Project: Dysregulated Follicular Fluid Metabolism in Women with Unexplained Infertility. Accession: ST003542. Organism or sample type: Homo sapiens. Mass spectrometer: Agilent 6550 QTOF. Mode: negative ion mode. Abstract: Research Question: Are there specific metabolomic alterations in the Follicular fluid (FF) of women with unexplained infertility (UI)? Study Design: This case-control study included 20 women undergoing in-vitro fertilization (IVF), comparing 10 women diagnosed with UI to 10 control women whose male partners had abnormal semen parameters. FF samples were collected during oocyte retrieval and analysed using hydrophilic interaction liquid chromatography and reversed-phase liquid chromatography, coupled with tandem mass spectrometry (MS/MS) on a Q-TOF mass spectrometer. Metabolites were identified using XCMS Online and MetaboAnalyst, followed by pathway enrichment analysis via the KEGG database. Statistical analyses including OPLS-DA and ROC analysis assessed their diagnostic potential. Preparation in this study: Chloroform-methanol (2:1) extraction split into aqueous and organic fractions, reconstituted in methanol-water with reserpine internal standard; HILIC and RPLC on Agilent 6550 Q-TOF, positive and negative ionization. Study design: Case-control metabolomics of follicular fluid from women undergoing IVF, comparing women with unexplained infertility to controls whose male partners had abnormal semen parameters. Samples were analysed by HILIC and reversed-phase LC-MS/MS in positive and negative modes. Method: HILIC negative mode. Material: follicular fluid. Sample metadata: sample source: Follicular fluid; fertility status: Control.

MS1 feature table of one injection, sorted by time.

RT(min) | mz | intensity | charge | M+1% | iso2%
17.00 | 955.033 | 1.1e3 | - | - | -
17.00 | 721.003 | 1.1e3 | - | - | -
17.00 | 831.023 | 1.0e3 | - | - | -
17.00 | 769.013 | 9.4e2 | - | - | -
17.00 | 753.012 | 9.3e2 | - | - | -
17.00 | 837.022 | 8.8e2 | - | - | -
17.00 | 739.013 | 8.7e2 | - | - | -
17.00 | 757.009 | 8.3e2 | - | - | -
17.00 | 843.023 | 8.3e2 | - | - | -
17.00 | 157.858 | 8.1e2 | - | - | -
17.00 | 763.018 | 7.9e2 | - | - | -
17.00 | 611.005 | 7.8e2 | - | - | -
17.00 | 627.015 | 7.5e2 | - | - | -
17.00 | 643.008 | 7.5e2 | - | - | -
17.00 | 671.009 | 7.3e2 | - | - | -
17.00 | 404.135 | 7.1e2 | - | - | -
17.00 | 657.010 | 7.0e2 | - | - | -
17.00 | 603.006 | 6.1e2 | - | - | -
17.04 | 236.099 | 1.5e3 | - | - | -
17.04 | 251.028 | 1.3e3 | - | - | -
17.04 | 445.061 | 9.1e2 | - | - | -
17.04 | 280.980 | 8.9e2 | - | - | -
17.04 | 573.242 | 8.7e2 | - | - | -
17.04 | 689.015 | 8.3e2 | - | - | -
17.04 | 844.629 | 8.0e2 | - | - | -
17.04 | 297.021 | 7.7e2 | - | - | -
17.04 | 605.006 | 7.5e2 | - | - | -
17.04 | 587.003 | 7.1e2 | - | - | -
17.04 | 619.005 | 7.0e2 | - | - | -
17.04 | 501.168 | 6.8e2 | - | - | -
17.04 | 555.005 | 6.3e2 | - | - | -
17.10 | 649.046 | 1.3e3 | - | - | -
17.10 | 530.198 | 1.0e3 | - | - | -
17.10 | 473.170 | 1.0e3 | - | - | -
17.15 | 708.580 | 1.1e3 | - | - | -
17.15 | 489.152 | 9.4e2 | - | - | -
17.15 | 502.199 | 9.2e2 | - | - | -
17.15 | 703.479 | 7.9e2 | - | - | -
17.15 | 716.588 | 7.4e2 | - | - | -
17.15 | 419.116 | 7.2e2 | - | - | -
